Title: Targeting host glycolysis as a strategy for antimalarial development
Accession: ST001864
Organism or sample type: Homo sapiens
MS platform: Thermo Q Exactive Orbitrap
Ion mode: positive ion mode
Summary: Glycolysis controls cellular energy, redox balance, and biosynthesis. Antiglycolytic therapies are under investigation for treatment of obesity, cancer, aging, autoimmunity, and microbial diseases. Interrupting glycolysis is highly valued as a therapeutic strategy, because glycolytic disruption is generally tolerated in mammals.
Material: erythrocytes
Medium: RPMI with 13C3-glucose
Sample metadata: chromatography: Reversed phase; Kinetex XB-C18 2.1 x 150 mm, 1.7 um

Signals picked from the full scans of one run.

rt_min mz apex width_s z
0.05 79.022 1.3e8 3 -
0.10 79.022 1.0e8 9 -
0.12 81.018 5.1e6 5 -
0.21 74.061 1.1e7 10 -
0.21 81.018 5.1e6 5 -
0.28 81.018 4.9e6 3 -
0.33 81.018 4.7e6 3 -
0.34 79.022 9.8e7 3 -
0.34 74.061 1.2e7 5 -
0.39 79.022 9.0e7 3 -
0.45 79.022 9.3e7 11 -
0.57 74.061 1.2e7 12 -
0.57 100.076 1.1e7 20 -
0.57 81.018 4.6e6 6 -
0.58 79.022 8.8e7 4 -
0.62 100.076 1.1e7 5 -
0.63 74.061 1.2e7 7 -
0.63 81.018 4.2e6 7 -
0.64 79.022 8.9e7 9 -
0.74 81.018 4.1e6 15 -
0.75 74.061 1.2e7 19 -
0.75 100.076 1.1e7 18 -
0.83 79.022 8.3e7 6 -
0.86 79.024 6.4e5 8 -
0.90 79.024 5.8e5 6 -
0.92 159.017 8.8e5 3 -
0.92 83.038 6.2e5 3 -
0.93 82.538 1.2e7 3 -
0.93 110.009 3.4e6 3 -
0.93 179.991 3.0e5 5 -
0.94 292.995 5.0e5 3 -
0.95 141.007 2.8e6 4 1
0.95 117.991 2.2e6 5 1
0.95 159.017 1.5e6 3 1
0.95 136.001 1.3e6 5 1
0.95 221.942 5.5e5 4 1
0.95 244.958 5.3e5 4 -
0.95 182.033 4.7e5 4 -
0.95 142.007 3.3e5 5 -
0.96 128.020 1.8e7 6 1
0.96 151.035 1.3e7 6 1
0.96 110.009 6.8e6 5 1
0.96 123.041 6.3e6 6 1
0.96 105.004 2.9e6 5 1
0.96 82.015 2.9e6 6 1
0.96 129.020 2.4e6 6 1
0.96 86.994 1.4e6 5 1
0.96 95.045 9.0e5 7 -
0.96 111.010 8.5e5 5 -
0.96 165.007 6.7e5 5 1
0.96 246.955 4.3e5 4 -
0.96 145.035 4.1e5 4 -
0.96 132.998 4.0e5 5 -
0.96 94.975 4.0e5 5 -
0.96 254.987 3.9e5 3 -
0.96 156.014 3.7e5 6 -
0.96 203.077 3.2e5 5 -
0.96 70.014 3.2e5 15 -
0.96 208.955 3.0e5 4 -
0.97 82.538 1.7e7 3 1
0.97 100.025 6.6e6 6 1
0.97 94.046 6.3e6 7 -
0.97 83.537 2.6e6 7 -
0.97 83.038 2.2e6 7 -
0.97 152.036 1.6e6 6 1
0.97 73.533 1.5e6 6 -
0.97 146.030 1.2e6 7 1
0.97 101.031 9.3e5 6 -
0.97 124.042 7.8e5 6 -
0.97 231.971 7.3e5 3 1
0.97 94.546 6.8e5 7 -
0.97 72.029 5.4e5 7 -
0.97 188.023 4.3e5 5 -
0.99 118.035 1.3e6 7 1
0.99 141.051 1.2e6 7 1
0.99 83.040 1.2e6 7 -
0.99 242.000 8.5e5 5 1
0.99 94.548 5.1e5 6 -
0.99 169.046 4.4e5 7 -
1.00 203.223 8.5e6 4 1
1.00 146.165 7.2e6 5 1
1.00 112.896 6.3e6 8 -
1.00 71.030 3.5e6 7 -
1.00 129.139 2.8e6 4 1
1.00 114.893 1.8e6 8 -
1.00 112.113 1.4e6 5 1
1.00 157.084 1.4e6 14 1
1.00 133.097 1.3e6 9 1
1.00 147.113 1.1e6 10 -
1.00 215.223 9.6e5 5 -
1.00 96.922 7.6e5 5 -
1.00 218.984 5.3e5 5 -
1.00 71.530 4.9e5 7 -
1.00 72.082 3.3e5 8 -
1.00 116.891 3.3e5 7 -
1.00 254.816 3.1e5 4 -
1.01 310.837 3.8e5 3 -
1.02 122.925 2.4e7 3 -
1.02 91.543 4.4e5 7 -
1.03 320.866 2.3e6 5 1
1.03 304.892 1.2e6 5 1
1.03 236.905 9.2e5 5 1
1.03 288.918 4.6e5 5 -
1.04 266.842 1.3e6 8 -
1.04 472.816 5.1e5 5 -
1.04 248.871 5.1e5 7 -
1.04 388.854 4.8e5 5 -
1.04 456.841 4.1e5 5 -
1.04 372.880 3.3e5 5 -
1.04 404.828 3.1e5 5 -
1.05 264.845 2.8e6 7 -
1.05 101.004 1.3e6 12 -
1.05 280.818 1.1e6 7 -
1.05 282.816 6.0e5 7 -
1.05 416.793 4.4e5 7 -
1.05 518.726 3.3e5 7 -
1.05 484.781 3.3e5 7 -
1.05 434.765 3.3e5 7 -
1.05 502.752 3.2e5 7 -
1.05 301.141 3.2e5 12 -
1.06 233.079 3.5e5 14 -
1.08 122.925 5.4e7 3 1
1.08 290.847 2.6e7 5 1
1.08 274.873 2.5e7 5 1
1.08 206.886 1.7e7 5 1
1.08 258.899 8.0e6 5 1
1.08 190.912 6.9e6 6 1
1.08 442.796 5.1e6 5 1
1.08 510.784 4.8e6 5 1
1.08 426.822 4.8e6 5 1
1.08 358.835 4.3e6 5 1
1.08 526.757 4.3e6 5 1
1.08 189.160 3.2e6 6 1
1.08 494.809 3.0e6 5 1
1.08 342.861 2.6e6 5 1
1.08 458.770 2.4e6 5 1
1.08 410.848 2.3e6 5 1
1.08 594.745 2.1e6 5 1
1.08 542.731 2.0e6 5 1
1.08 242.926 1.9e6 6 -
1.08 287.162 1.8e6 11 1
1.08 578.771 1.8e6 5 1
1.08 173.058 1.7e6 10 1
1.08 662.732 1.4e6 5 1
1.08 678.706 1.4e6 5 1
1.08 84.912 1.4e6 8 -
1.08 610.719 1.3e6 5 1
1.08 374.809 1.2e6 5 -
1.08 106.951 1.2e6 7 -
1.08 357.250 1.2e6 9 1
1.08 478.836 1.1e6 5 -
1.08 746.693 1.0e6 5 1
1.08 255.136 9.9e5 9 -
1.08 762.667 9.8e5 5 1
1.08 562.797 9.4e5 5 -
1.08 646.758 8.6e5 5 -
1.08 694.680 8.5e5 5 -
1.08 294.843 8.0e5 5 -
1.08 730.719 7.9e5 5 1
1.08 326.887 7.7e5 5 -
1.08 209.009 7.5e5 6 -
1.08 830.655 7.3e5 5 1
1.08 90.977 7.3e5 8 -
1.08 814.681 6.5e5 5 1
1.08 116.978 6.3e5 9 -
1.08 394.874 6.2e5 5 -
1.08 239.162 6.2e5 11 -
1.08 174.938 6.2e5 6 -
1.08 846.629 5.7e5 4 1
1.08 432.767 5.6e5 7 -
1.08 500.755 5.2e5 7 -
1.08 696.678 5.2e5 5 -
1.08 516.729 5.0e5 6 -
1.08 251.031 4.6e5 5 -
1.08 778.641 4.4e5 5 -
1.08 714.746 4.4e5 5 -
1.08 798.707 4.2e5 5 -
1.08 193.035 4.1e5 7 -
1.08 630.784 3.8e5 5 -
1.08 648.757 3.7e5 5 -
1.08 278.869 3.5e5 5 -
1.08 530.754 3.3e5 5 -
1.08 261.052 3.3e5 10 -
1.08 546.823 3.3e5 5 -
1.08 223.025 3.1e5 6 -
1.08 780.640 3.0e5 5 -
1.10 236.080 1.8e6 5 -
1.10 86.909 5.7e5 8 -
1.10 376.806 4.2e5 5 -
1.10 213.075 3.7e5 5 -
1.10 231.989 3.6e5 5 -
1.10 626.693 3.5e5 4 -
1.10 126.921 2.9e5 5 -
1.11 200.068 2.2e6 4 1
1.12 315.018 2.7e7 3 1
1.12 299.044 1.4e7 3 1
1.12 104.108 1.1e7 5 1
1.12 398.979 6.1e6 3 -
1.12 383.005 4.1e6 3 -
1.12 175.119 3.4e6 10 1
1.12 466.967 2.7e6 3 -
1.12 283.070 1.9e6 3 -
1.12 482.941 1.7e6 2 -
1.12 450.993 1.7e6 2 -
1.12 179.129 1.6e6 11 2
1.12 317.115 1.4e6 10 -
1.12 550.928 1.4e6 2 -
1.12 400.977 1.3e6 3 -
1.12 367.031 1.3e6 3 -
1.12 156.077 1.2e6 13 -
1.12 534.954 1.1e6 2 -
1.12 618.916 9.5e5 2 -
1.12 634.889 9.2e5 2 -
1.12 702.877 7.9e5 3 -
1.12 385.002 7.2e5 2 -
1.12 718.851 6.9e5 3 -
1.12 566.902 6.8e5 2 -
1.12 468.964 6.8e5 2 -
1.12 686.903 6.3e5 3 -
1.12 602.941 5.4e5 3 -
1.12 484.939 5.1e5 2 -
1.12 552.926 4.9e5 2 -
1.12 198.124 4.1e5 5 -
1.13 277.062 9.6e7 6 1
1.13 261.088 2.2e7 6 1
1.13 162.113 1.3e7 4 1
1.13 591.072 2.7e6 3 -
1.13 575.098 1.9e6 3 -
1.13 537.143 1.5e6 3 -
1.13 553.117 1.4e6 3 -
1.13 593.070 8.5e5 3 -
1.13 559.125 8.1e5 3 -
1.13 521.169 4.6e5 2 -
1.13 555.114 3.3e5 2 -
1.13 281.056 3.0e5 5 -
1.14 239.106 2.5e8 6 1
1.14 477.205 2.5e7 3 1
1.14 515.161 5.7e6 3 1
1.14 170.033 5.4e6 3 1
1.14 499.187 2.5e6 4 1
1.14 715.303 1.9e6 3 -
1.14 222.988 1.5e6 3 -
1.14 240.104 1.4e6 7 -
1.14 292.017 1.2e6 3 -
1.14 753.259 1.2e6 2 -
1.14 293.025 1.0e6 6 -
1.14 737.285 1.0e6 3 -
1.14 295.026 8.3e5 7 -
1.14 152.022 5.2e5 4 -
1.14 208.973 4.6e5 3 -
1.14 206.152 4.3e5 4 -
1.14 297.021 3.6e5 5 -
1.14 99.093 3.5e5 6 -
1.15 147.076 6.0e7 2 1
1.15 385.175 1.4e7 3 1
1.15 146.118 8.6e6 4 1
1.15 185.032 6.1e6 3 -
1.15 76.040 3.3e6 4 -
1.15 158.961 2.0e6 6 -
1.15 113.964 1.5e6 8 -
1.15 371.159 1.4e6 3 -
1.15 530.116 9.8e5 5 -
1.15 207.014 9.3e5 4 -
1.15 99.513 9.1e5 6 -
1.15 141.959 8.9e5 6 -
1.15 230.114 8.7e5 6 -
1.15 154.059 8.4e5 3 -
1.15 186.956 7.2e5 6 -
1.15 130.967 7.0e5 6 -
1.15 407.157 6.9e5 3 -
1.15 531.123 6.4e5 5 -
1.15 148.977 5.9e5 6 -
1.15 90.527 5.7e5 4 -
1.15 115.965 5.6e5 6 -
1.15 98.513 5.6e5 5 -
1.15 533.124 4.8e5 5 -
1.15 182.985 4.5e5 4 -
1.15 136.048 4.4e5 4 -
1.15 159.969 4.0e5 6 -
1.15 371.196 3.8e5 3 -
1.15 176.972 3.7e5 4 -
1.15 100.511 3.7e5 6 -
1.15 344.149 3.1e5 3 -
1.16 132.077 2.6e8 3 1
1.16 130.050 4.9e7 4 1
1.16 90.056 1.2e7 4 1
1.16 133.080 1.2e7 3 1
1.16 129.066 1.0e7 3 1
1.16 120.066 8.1e6 4 1
1.16 133.061 7.6e6 4 1
1.16 84.045 7.2e6 6 1
1.16 106.050 6.4e6 4 1
1.16 176.103 5.9e6 4 1
1.16 159.077 5.1e6 4 1
1.16 114.067 2.7e6 4 -
1.16 169.058 2.6e6 3 -
1.16 296.066 2.2e6 3 -
1.16 83.061 1.6e6 6 -
1.16 101.072 1.5e6 5 -
1.16 214.059 1.4e6 3 -
1.16 87.056 1.0e6 4 -
1.16 242.642 8.8e5 5 2
1.16 184.090 8.1e5 6 -
1.16 171.017 7.9e5 3 -
1.16 280.092 7.7e5 3 -
1.16 199.169 6.3e5 5 -
1.16 198.085 6.2e5 3 -
1.16 148.074 5.9e5 4 -
1.16 155.043 5.1e5 3 -
1.16 151.048 4.3e5 2 -
1.16 200.085 3.5e5 5 -
1.17 156.042 1.5e7 3 1
1.17 74.061 9.6e6 6 -
1.17 258.110 6.6e6 3 1
1.17 140.068 4.6e6 3 -
1.17 133.074 2.8e6 3 -
1.17 102.056 2.3e6 6 -
1.17 184.073 1.7e6 4 -
1.17 104.071 1.1e6 6 -
1.17 86.061 9.5e5 6 -
1.17 323.145 8.4e5 3 -
1.17 114.055 7.5e5 5 -
1.17 163.978 6.3e5 3 -
1.17 113.071 5.6e5 4 -
1.17 166.053 5.3e5 5 -
1.17 152.038 4.7e5 3 -
1.17 370.164 4.6e5 3 -
1.17 216.063 4.1e5 4 -
1.17 136.022 3.9e5 6 -
1.17 135.102 3.8e5 5 -
1.17 115.051 3.8e5 4 -
1.17 309.130 3.7e5 3 -
1.18 118.087 2.0e8 3 1
1.18 206.063 3.2e7 3 1
1.18 203.053 2.8e7 3 1
1.18 222.037 2.5e7 3 1
1.18 219.027 2.3e7 3 1
1.18 386.126 4.5e6 3 -
1.18 201.107 4.3e6 3 -
1.18 198.097 3.7e6 3 -
1.18 249.156 3.7e6 3 1
1.18 85.029 3.1e6 3 -
1.18 160.097 2.9e6 3 -
1.18 126.022 2.5e6 3 -
1.18 389.136 2.2e6 3 -
1.18 383.116 2.2e6 3 -
1.18 293.086 2.1e6 3 -
1.18 370.175 1.9e6 4 1
1.18 291.581 1.9e6 3 -
1.18 145.050 1.8e6 3 -
1.18 146.081 1.6e6 3 1
1.18 299.020 1.5e6 3 -
1.18 88.040 1.5e6 4 -
1.18 302.072 1.5e6 3 -
1.18 180.087 1.3e6 3 -
1.18 86.033 1.3e6 3 -
1.18 183.097 1.3e6 3 -
1.18 97.029 1.2e6 3 -
1.18 300.567 1.2e6 3 -
1.18 279.048 1.2e6 3 -
1.18 299.567 1.1e6 3 -
1.18 127.039 1.1e6 3 -
1.18 188.128 1.1e6 6 -
1.18 161.137 1.1e6 5 -
1.18 257.147 9.9e5 3 -
1.18 100.039 9.2e5 3 -
1.18 263.074 9.2e5 3 -
1.18 328.585 8.4e5 3 -
1.18 444.161 8.2e5 3 -
1.18 119.084 7.8e5 3 -
1.18 191.103 7.0e5 3 -
1.18 80.050 6.9e5 5 -
1.18 101.060 6.8e5 5 -
1.18 441.151 6.6e5 3 -
1.18 371.101 6.3e5 4 -
1.18 205.068 5.0e5 3 -
1.18 163.075 4.7e5 5 -
1.18 381.079 4.5e5 3 -
1.18 127.112 4.3e5 5 -
1.18 99.045 4.3e5 4 -
1.18 109.102 4.2e5 5 -
1.18 148.004 4.1e5 3 -
1.18 102.092 4.0e5 5 -
1.18 112.039 3.8e5 3 -
1.18 139.112 3.7e5 5 -
1.18 298.063 3.6e5 3 -
1.18 284.005 3.3e5 3 -
1.18 87.045 3.3e5 6 -
1.18 229.088 3.2e5 6 -
1.18 145.097 3.2e5 5 -
1.19 116.071 5.9e7 3 1
1.19 79.022 5.0e7 3 -
1.19 138.055 5.6e6 3 -
1.19 70.066 4.4e6 3 -
1.19 417.055 3.1e6 3 -
1.19 297.013 1.9e6 3 -
1.19 420.065 1.6e6 3 -
1.19 294.003 1.6e6 3 -
1.19 296.010 1.5e6 3 -
1.19 320.598 1.4e6 3 -
